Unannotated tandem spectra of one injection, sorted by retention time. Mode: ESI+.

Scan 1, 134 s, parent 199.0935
(181.086,100);(199.095,81);(95.050,70);(182.086,43);(153.093,41);(139.081,24);(154.090,24);(87.101,24);(107.084,23);(99.045,22);(135.075,22);(174.980,20);(123.071,18);(152.042,18);(113.965,17);(116.991,17);(172.097,17);(175.059,17);(188.063,17);(111.080,16);(182.127,14);(163.076,13);(180.939,12);(137.057,11);(138.930,10);(181.118,10);(187.777,10);(185.996,6);(99.071,6)

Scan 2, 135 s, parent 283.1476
(261.057,100);(263.734,91);(183.112,77);(196.111,77);(274.073,77);(209.114,75);(178.041,73);(179.106,73);(252.078,73);(110.070,70);(267.124,70);(268.069,68);(167.066,66);(197.122,66);(114.069,59);(162.980,59);(194.081,59);(170.021,57);(222.192,57);(281.133,57);(241.074,55);(253.116,55);(265.107,55);(265.140,55);(269.084,55);(218.103,52);(268.128,52);(89.060,50);(151.079,50);(236.100,50);(135.084,48);(243.137,48);(253.154,48);(220.098,45);(235.094,43);(267.154,43)

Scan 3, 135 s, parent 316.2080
(194.057,100);(209.080,79);(281.103,79);(197.082,69);(182.055,68);(149.057,44);(198.086,44);(253.103,39);(178.064,34);(195.063,34);(227.093,34);(263.091,32);(299.111,32);(179.035,31);(123.087,30);(185.081,30);(185.097,28);(169.103,27);(255.135,27);(203.069,26);(210.104,26);(102.092,25);(258.073,24);(159.115,23);(246.068,23);(263.059,23);(187.110,22);(195.109,21);(197.114,21);(265.136,21);(314.191,21);(105.035,21);(176.099,21);(215.104,21);(242.111,21);(314.089,21)

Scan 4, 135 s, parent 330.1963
(200.104,100);(315.120,95);(137.059,89);(250.083,85);(167.071,82);(197.137,71);(312.190,69);(176.109,66);(223.098,64);(249.168,61);(200.128,59);(215.139,57);(230.131,57);(152.131,56);(201.155,56);(291.087,56);(263.101,54);(113.060,52);(149.141,52);(170.096,51);(197.114,51);(232.142,51);(268.177,51);(201.130,49);(209.147,49);(266.013,49);(116.075,48);(149.056,48);(220.048,46);(231.143,46);(248.053,46);(288.081,46);(172.126,44);(231.051,44);(233.132,44);(259.053,44)

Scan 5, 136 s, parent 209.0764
(209.077,100);(194.060,21);(165.092,14);(81.072,12);(193.122,12);(165.051,11);(121.073,9);(191.104,9);(179.076,9);(105.029,9);(152.077,9);(163.041,7);(179.039,7);(181.086,7);(195.069,6);(153.125,6);(178.065,5);(131.071,5);(123.080,3)

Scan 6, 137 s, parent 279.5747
(268.071,100);(232.061,20);(263.091,20);(127.038,19);(185.080,18);(259.067,18);(191.068,15);(135.022,13);(162.043,12);(236.167,12);(214.048,12);(237.047,11);(253.065,11);(221.113,11);(170.003,11);(175.080,11);(170.054,10);(191.024,10);(223.057,10);(229.051,10);(203.023,10);(277.070,10);(187.070,9);(207.041,9);(210.084,9);(220.923,9);(223.089,9);(229.000,9);(264.100,9);(98.991,9);(131.041,9);(161.016,9);(171.004,9);(221.984,9);(239.006,9);(260.992,9)

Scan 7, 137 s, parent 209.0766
(209.077,100);(178.061,35);(194.058,30);(179.068,20);(143.054,16);(179.039,16);(163.077,16);(163.036,13);(91.053,8)

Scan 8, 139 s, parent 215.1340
(139.076,100);(99.011,61);(107.069,47);(197.066,47);(126.128,45);(170.079,45);(156.079,42);(156.108,42);(197.115,42);(199.101,42);(85.042,41);(155.108,41);(168.986,41);(113.093,39);(154.122,39);(181.075,38);(95.086,36);(99.051,36);(189.102,33);(194.075,29);(173.117,27)

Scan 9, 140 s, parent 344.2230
(327.201,100);(177.112,46);(187.107,35);(215.101,31);(328.204,25);(211.076,24);(298.297,20);(93.071,20);(167.032,20);(201.087,18);(274.079,18);(277.071,18);(311.133,17);(342.200,17);(177.080,17);(329.170,17);(205.111,16);(279.072,16);(101.061,16);(171.111,15);(251.094,15);(309.170,15);(133.085,14);(139.076,14);(327.133,14);(185.082,14);(214.118,14);(217.095,14);(109.021,13);(133.172,13);(148.047,13);(149.129,13);(183.026,13);(299.099,13);(314.163,13);(315.092,13)

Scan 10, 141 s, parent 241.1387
(241.143,100);(197.131,15);(168.061,13);(197.013,13);(202.112,13);(216.008,12);(101.063,12);(207.127,12);(174.109,12);(95.084,11);(111.077,11);(183.060,11);(195.066,11);(196.136,11);(209.080,11);(123.073,11);(153.098,11);(207.097,11);(194.111,10);(195.142,10);(213.079,10);(221.065,10);(114.090,10);(145.088,10);(165.091,10);(123.034,10);(132.102,9);(155.100,9);(167.019,9);(177.133,9);(187.109,9);(99.045,9);(109.013,9);(123.115,9);(171.095,9);(223.140,9)

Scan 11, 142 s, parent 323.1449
(323.144,100);(139.052,39);(321.124,34);(76.044,28);(192.143,26);(307.123,25);(307.167,24);(179.063,23);(250.108,23);(295.161,23);(211.084,22);(222.079,22);(223.095,22);(184.151,21);(265.088,21);(281.137,21);(115.109,21);(125.099,21);(129.104,21);(174.975,21);(179.111,21);(107.084,20);(179.090,20);(247.097,20);(269.107,19);(97.040,19);(200.122,19);(185.104,18);(219.080,18);(121.043,17);(304.135,17);(197.133,16);(213.082,16);(233.025,16);(239.056,16);(278.106,15)

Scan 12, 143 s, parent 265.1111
(89.030,100);(185.069,100);(93.071,91);(189.094,91);(193.139,91);(161.013,89);(183.096,86);(220.143,86);(135.010,83);(198.088,83);(237.019,83);(145.108,80);(207.027,77);(231.051,77);(246.131,77);(249.116,77);(127.040,74);(205.083,74);(130.047,71);(204.018,71);(207.093,71);(191.057,66);(219.048,66);(233.041,66);(244.082,66);(249.073,66);(152.030,63);(191.110,60);(249.158,60);(168.071,54);(159.079,51)

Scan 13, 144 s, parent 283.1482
(243.113,100);(149.091,95);(265.036,95);(141.053,90);(250.093,90);(145.095,87);(199.149,87);(249.111,87);(237.119,85);(93.071,82);(179.119,82);(204.140,82);(229.051,82);(207.090,79);(225.110,79);(181.025,77);(267.125,77);(168.105,74);(177.110,74);(189.130,74);(281.145,74);(183.137,72);(265.111,72);(255.113,69);(259.023,69);(265.141,69);(121.038,67);(163.082,64);(226.053,64);(265.078,62);(267.171,62);(111.084,59);(125.102,59);(160.958,56);(208.103,56);(171.111,54)

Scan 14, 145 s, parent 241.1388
(241.142,100);(195.067,21);(208.066,19);(225.153,19);(137.099,18);(149.098,18);(158.993,18);(217.075,18);(99.048,18);(125.063,18);(223.090,18);(169.077,17);(95.078,17);(111.079,17);(218.070,17);(238.142,17);(189.092,16);(195.103,16);(207.144,16);(119.083,16);(163.090,16);(189.126,16);(213.042,16);(181.037,15);(181.118,15);(224.036,15);(153.075,14);(165.057,14);(180.053,14);(225.048,14);(222.082,14);(233.063,13);(225.117,13);(172.973,12);(174.093,12);(197.044,12)

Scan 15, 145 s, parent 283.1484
(283.151,100);(265.141,35);(281.141,23);(247.129,13);(130.040,11);(101.059,11);(177.012,11);(183.096,10);(240.126,10);(205.052,10);(232.063,10);(111.042,9);(267.158,9);(139.050,9);(141.058,9);(190.134,9);(206.088,9);(265.176,9);(266.140,9);(181.046,8);(181.070,8);(253.157,8);(277.040,8);(278.037,8);(165.087,8);(167.102,8);(212.118,8);(214.104,8);(235.085,8);(241.018,8);(248.088,8);(222.124,8);(105.074,8);(213.123,8);(249.144,8);(281.100,8)

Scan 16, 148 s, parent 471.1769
(471.183,100);(469.164,20);(234.086,16);(185.042,14);(327.092,10);(455.218,10);(209.082,10);(234.999,10);(437.248,10);(174.080,9);(267.119,9);(259.070,9);(272.127,9);(100.076,9);(213.102,9);(156.036,9);(215.101,9);(279.173,9);(441.169,9);(134.079,8);(187.081,8);(282.119,8);(283.146,8);(313.101,8);(137.059,8);(149.053,8);(182.095,8);(281.135,8);(118.085,8);(176.096,8);(189.053,8);(225.125,8);(263.074,8);(263.126,8);(175.043,8);(240.147,8)

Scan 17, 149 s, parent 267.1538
(267.154,100);(249.153,22);(209.115,21);(249.111,20);(250.032,14);(198.088,13);(167.068,13);(207.147,13);(202.110,12);(250.117,11);(251.142,11);(163.111,11);(238.087,11);(125.096,11);(161.059,11);(236.078,11);(248.944,11);(249.070,11);(166.086,10);(204.083,10);(243.081,10);(193.086,9);(119.072,9);(187.081,9);(231.135,9);(221.036,9);(227.090,9);(239.129,9);(233.119,8);(200.102,8);(265.110,8);(94.055,7);(222.112,7);(217.083,7);(233.083,7);(227.036,6)

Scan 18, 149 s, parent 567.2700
(181.048,100);(283.149,72);(325.159,40);(324.170,35);(343.100,35);(345.119,35);(307.151,33);(110.070,30);(322.169,30);(355.048,30);(375.844,30);(530.252,30);(322.133,29);(325.092,29);(275.056,28);(311.151,28);(323.147,28);(562.938,27);(473.932,25);(564.285,25);(244.072,24);(265.136,23);(152.974,22);(250.124,22);(291.110,22);(313.072,22);(530.963,22);(565.269,22);(267.144,21);(282.076,21);(395.166,21);(445.187,21);(565.182,21);(249.123,20);(281.137,20);(390.127,20)

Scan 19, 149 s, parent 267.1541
(267.157,100);(249.113,24);(173.097,12);(249.150,9);(137.068,8);(238.096,7);(244.076,7);(248.090,7);(207.108,7);(209.106,7);(190.092,7);(145.069,6);(178.097,6);(205.121,6);(181.082,6);(249.057,6);(257.181,6);(125.094,6);(206.085,6);(210.118,6);(207.141,6);(152.079,5);(196.136,5);(249.215,5);(113.903,5);(187.149,5);(225.116,5);(232.078,5);(240.057,5);(191.099,5);(205.083,5);(231.114,5);(136.111,5);(250.947,5);(199.073,4);(250.108,4)

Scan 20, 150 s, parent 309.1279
(309.130,100);(165.066,22);(307.150,22);(161.092,19);(298.094,19);(211.076,18);(139.045,17);(223.102,17);(257.061,17);(98.976,16);(215.081,16);(263.175,16);(289.109,16);(82.993,15);(143.114,15);(170.047,15);(273.061,15);(133.064,15);(169.054,14);(223.090,14);(247.119,14);(274.069,14);(287.061,14);(290.117,14);(295.018,14);(117.086,14);(123.031,14);(155.073,14);(249.032,14);(181.046,13);(299.133,13);(123.078,13);(267.046,13);(267.115,13);(275.178,13);(193.080,12)

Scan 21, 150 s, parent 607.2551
(605.214,100);(265.142,61);(247.127,47);(149.054,31);(347.157,30);(367.223,30);(205.043,29);(326.188,29);(215.031,28);(267.150,28);(281.141,28);(527.161,28);(306.121,27);(339.067,27);(144.056,26);(241.070,26);(179.068,25);(235.012,25);(419.195,25);(185.101,24);(515.797,24);(186.140,24);(283.149,24);(410.991,24);(200.041,23);(201.124,23);(324.155,23);(337.148,23);(398.129,23);(431.264,23);(159.101,22);(269.094,22);(293.143,22);(307.118,22);(312.076,22);(463.135,22)

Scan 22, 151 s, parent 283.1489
(283.152,100);(265.141,16);(281.138,8);(260.094,7);(227.075,7);(251.079,6);(249.155,5);(247.137,5);(207.087,5);(255.096,4);(268.079,4);(273.130,4);(97.028,3);(182.119,3);(200.122,3);(265.102,3);(99.047,3);(167.071,3);(206.131,3);(128.995,3);(176.974,3);(243.044,3);(248.059,3);(177.133,3);(260.185,3);(267.151,3);(267.175,3);(149.054,3);(216.104,3);(233.083,3);(265.065,3);(267.130,3);(281.103,3);(156.078,3);(170.985,3);(172.059,3)

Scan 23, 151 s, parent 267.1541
(267.154,100);(249.114,40);(200.032,25);(250.111,24);(264.083,23);(212.100,22);(225.098,21);(145.050,20);(167.094,18);(191.104,18);(191.137,18);(193.086,18);(209.115,18);(249.147,18);(165.084,17);(219.012,17);(147.081,17);(176.064,17);(159.061,16);(177.080,16);(222.115,16);(213.064,15);(248.153,15);(123.042,15);(251.124,15);(251.152,15);(251.202,15);(174.098,14);(251.022,14);(194.114,13);(214.112,13);(233.089,13);(185.131,13);(187.076,12);(174.130,11);(250.158,11)

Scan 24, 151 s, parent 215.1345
(215.137,100);(155.106,21);(159.036,13);(137.091,11);(179.121,11);(140.139,11);(193.083,10);(115.075,10);(181.013,10);(154.123,9);(85.037,8);(151.103,8);(199.098,8);(95.085,6);(196.100,4);(126.110,2);(131.100,2)

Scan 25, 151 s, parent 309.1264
(309.131,100);(307.111,34);(307.162,30);(273.170,22);(234.096,20);(298.099,19);(204.094,17);(251.084,17);(274.059,17);(84.076,17);(135.040,17);(279.117,17);(174.072,16);(253.169,16);(178.097,15);(215.043,15);(255.157,15);(247.131,15);(293.218,15);(263.052,14);(289.119,14);(299.099,14);(173.093,13);(187.117,13);(205.046,13);(269.094,13);(270.055,13);(172.107,13);(213.076,13);(289.072,13);(86.095,12);(137.059,12);(151.079,12);(208.117,12);(247.169,12);(295.062,12)

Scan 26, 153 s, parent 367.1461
(367.147,100);(349.142,64);(121.039,37);(365.149,34);(331.122,32);(180.104,29);(193.058,27);(285.138,25);(365.182,25);(102.094,24);(166.051,22);(173.070,22);(258.114,22);(229.006,22);(203.057,21);(115.120,20);(139.052,20);(214.060,20);(253.144,20);(356.160,20);(176.107,20);(234.121,19);(281.090,18);(329.181,18);(137.099,18);(160.112,18);(246.096,18);(316.079,18);(93.046,17);(225.111,17);(235.067,17);(247.097,17);(306.144,17);(350.131,17);(150.043,17);(197.047,17)

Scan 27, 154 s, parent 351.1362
(349.160,100);(224.081,90);(250.083,84);(223.137,78);(290.191,74);(189.092,68);(333.167,68);(184.054,66);(282.076,66);(305.129,66);(139.052,64);(161.059,64);(235.067,60);(207.064,58);(335.155,58);(116.071,56);(242.083,56);(334.208,56);(287.078,52);(291.080,52);(95.084,50);(99.079,50);(151.027,50);(209.112,50);(195.145,48);(210.116,48);(324.074,48);(193.080,46);(262.097,46);(309.069,46);(137.049,44);(194.036,44);(231.153,44);(314.251,44);(332.143,44);(333.136,44)

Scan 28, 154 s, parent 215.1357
(172.133,100);(154.123,43);(197.125,31);(215.138,30);(137.096,20);(155.130,20);(173.135,16);(155.105,13);(179.071,13);(94.071,12);(179.032,11);(136.102,10);(197.089,10);(199.090,10);(109.098,10);(111.081,9);(125.007,9);(133.067,9);(159.038,9);(129.117,9);(185.093,9);(129.054,9);(181.056,9);(119.083,8);(178.137,8);(150.135,8);(198.130,8);(184.054,8);(198.137,8);(126.125,7);(173.058,7);(197.044,7);(141.056,7);(97.098,7);(134.098,7);(152.109,7)

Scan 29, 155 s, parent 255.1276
(195.098,100);(255.129,40);(197.116,10);(221.160,10);(188.104,9);(193.039,9);(237.058,9);(243.175,9);(164.114,9);(184.075,8);(159.114,8);(240.153,8);(121.064,8);(237.230,8);(86.104,8);(142.999,8);(165.100,8);(195.157,8);(111.083,7);(123.080,7);(196.105,7);(207.130,7);(233.056,7);(149.061,6);(181.126,6);(83.020,6);(125.096,6);(149.093,6);(165.041,6);(191.154,6);(203.142,6);(193.086,6);(237.101,6);(227.141,5);(179.071,5);(95.047,4)

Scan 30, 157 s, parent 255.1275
(195.099,100);(237.148,46);(209.130,22);(120.074,20);(133.100,20);(153.093,20);(215.058,20);(125.097,20);(141.146,19);(165.057,19);(175.109,19);(191.099,19);(237.203,19);(238.147,19);(100.038,18);(196.096,18);(142.022,18);(159.066,17);(165.023,17);(165.097,16);(99.027,16);(159.013,16);(177.131,16);(179.031,16);(185.009,16);(209.081,16);(226.083,16);(123.113,15);(127.085,14);(201.127,13);(203.072,13);(227.087,13);(187.092,13);(190.134,13);(213.027,13);(249.048,13)

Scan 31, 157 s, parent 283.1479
(283.152,100);(265.142,24);(121.065,17);(278.100,17);(188.113,12);(203.140,12);(224.117,11);(278.127,11);(178.118,10);(183.137,10);(95.061,10);(165.089,10);(207.149,10);(265.103,10);(209.101,10);(236.207,10);(266.140,10);(231.027,9);(205.097,9);(207.101,9);(121.102,9);(127.042,9);(212.086,9);(183.093,8);(267.164,8);(129.052,8);(197.184,8);(215.078,8);(243.094,8);(281.137,8);(176.067,8);(201.104,8);(95.039,7);(114.093,7);(202.093,7);(220.137,7)

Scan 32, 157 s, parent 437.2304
(251.134,100);(371.123,78);(258.070,70);(321.144,70);(252.138,68);(317.664,68);(212.075,65);(289.181,65);(375.184,65);(98.059,63);(181.054,63);(277.098,63);(218.091,61);(326.155,61);(335.132,61);(288.139,59);(411.820,59);(343.139,57);(143.085,56);(197.075,56);(215.142,56);(308.184,56);(362.116,56);(131.112,54);(169.116,54);(208.149,54);(378.197,54);(243.076,52);(280.163,52);(165.085,50);(359.159,50);(167.066,48);(173.141,48);(177.054,48);(135.054,46);(168.074,46)

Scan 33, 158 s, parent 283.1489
(283.152,100);(265.146,15);(145.048,13);(247.135,12);(225.104,11);(207.064,9);(224.057,9);(122.063,9);(123.102,9);(139.048,9);(238.022,9);(243.989,9);(248.116,9);(262.068,9);(195.109,9);(219.148,9);(266.148,8);(140.055,8);(155.102,8);(207.101,8);(211.105,8);(260.076,8);(167.070,7);(249.061,7);(249.146,7);(248.084,7);(120.080,7);(225.045,7);(266.178,7);(239.120,7);(281.143,7);(139.074,6);(168.043,6);(176.051,6);(255.033,6);(230.890,6)

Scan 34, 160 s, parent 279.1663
(279.170,100);(86.097,46);(120.082,40);(211.073,25);(166.084,23);(233.071,21);(195.067,20);(161.059,19);(121.080,19);(185.068,18);(170.060,16);(258.172,16);(103.048,16);(143.054,16);(166.061,15);(245.072,15);(153.092,15);(205.137,15);(251.076,15);(147.103,14);(257.034,14);(260.163,14);(127.116,14);(263.091,13);(141.091,13);(250.064,13);(270.127,13);(139.050,13);(233.159,13);(249.061,13);(263.129,13);(143.099,12);(173.075,12);(195.025,12);(110.026,11);(185.130,11)

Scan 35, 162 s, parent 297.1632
(297.167,100);(279.085,40);(294.997,34);(95.080,32);(119.061,31);(147.076,31);(195.136,28);(239.000,28);(111.083,27);(211.159,26);(222.109,26);(280.176,26);(155.105,25);(161.978,25);(176.043,25);(256.061,25);(118.072,24);(139.116,24);(234.069,24);(181.086,23);(279.190,23);(85.039,21);(237.117,21);(245.101,20);(101.019,18);(285.108,18);(174.135,18);(209.009,18);(295.121,18);(295.189,17);(269.084,16);(281.157,16);(283.154,15);(199.118,14);(202.045,14);(205.034,14)

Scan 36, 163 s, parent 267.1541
(249.113,100);(267.157,39);(250.114,22);(204.080,9);(159.080,9);(187.075,9);(173.058,6);(203.073,3);(199.077,3);(219.102,3);(237.114,3);(189.088,3);(216.078,3);(157.064,3);(218.092,2);(174.065,2);(198.064,2);(125.094,2);(143.088,2);(161.096,2);(217.083,2);(131.081,2);(160.086,2)

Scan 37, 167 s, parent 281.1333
(281.137,100);(165.087,20);(99.046,11);(167.071,7);(202.079,7);(107.084,6);(252.125,6);(273.098,6);(123.038,5);(139.052,5);(169.042,5);(106.027,5);(139.025,5);(241.052,5);(276.988,5);(148.093,5);(240.138,5);(247.127,5);(263.137,5);(177.094,5);(166.091,5);(211.147,5);(133.025,5);(183.139,5);(238.068,4);(264.161,4);(269.084,4);(123.020,4);(199.995,4);(97.061,4);(121.031,4);(212.095,4);(251.123,4);(95.086,4);(157.088,4);(217.121,4)

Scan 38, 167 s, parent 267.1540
(267.158,100);(249.112,13);(233.159,7);(194.056,7);(250.111,7);(159.031,5);(205.137,5);(231.141,5);(120.080,5);(121.102,5);(260.115,5);(221.079,5);(96.053,4);(141.091,4);(223.089,4);(229.069,4);(172.037,4);(192.072,4);(215.110,4);(222.112,4);(189.130,4);(220.060,4);(250.149,4);(143.090,3);(151.998,3);(265.136,3);(209.083,3);(249.145,3);(265.097,3);(155.018,3);(251.123,3);(188.993,3);(204.083,3);(209.060,3);(258.242,3)

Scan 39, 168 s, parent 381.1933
(363.156,100);(345.145,67);(363.191,35);(121.038,26);(365.123,26);(239.092,23);(365.193,23);(364.164,22);(319.156,19);(372.174,18);(265.045,16);(290.160,16);(345.104,16);(267.163,15);(346.144,15);(335.684,15);(183.090,14);(213.091,14);(365.286,14);(211.139,13);(302.165,13);(379.199,13);(179.073,13);(249.105,13);(365.156,13);(154.102,13);(201.124,13);(303.132,12);(323.160,12);(347.828,12);(143.109,12);(188.085,12);(277.154,12);(236.127,11);(139.055,11);(165.123,11)

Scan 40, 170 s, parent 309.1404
(309.144,100);(139.051,13);(228.109,12);(291.135,12);(307.149,11);(293.133,10);(163.115,10);(95.084,9);(89.112,8);(225.088,8);(241.105,8);(125.061,8);(209.156,8);(211.064,8);(157.108,7);(163.011,7);(251.114,7);(163.034,7);(233.104,7);(293.176,7);(123.118,7);(207.136,7);(291.193,7);(307.194,7);(140.036,7);(251.165,7);(263.088,7);(246.100,6);(204.160,6);(273.055,6);(121.039,6);(213.114,6);(292.148,6);(210.139,6);(265.155,6);(266.175,6)

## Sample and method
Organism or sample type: Homo sapiens
MS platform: maXis
Preparation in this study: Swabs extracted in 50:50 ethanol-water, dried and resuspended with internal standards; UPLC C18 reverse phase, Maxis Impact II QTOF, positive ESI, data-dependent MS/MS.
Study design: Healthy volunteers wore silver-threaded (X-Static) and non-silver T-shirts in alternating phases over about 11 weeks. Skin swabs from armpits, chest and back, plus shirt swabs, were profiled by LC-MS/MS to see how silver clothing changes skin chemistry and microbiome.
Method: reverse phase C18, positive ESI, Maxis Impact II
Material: skin swab, lower back
Time: Week 4
Clinical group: healthy
Title: Lululemon clothes study
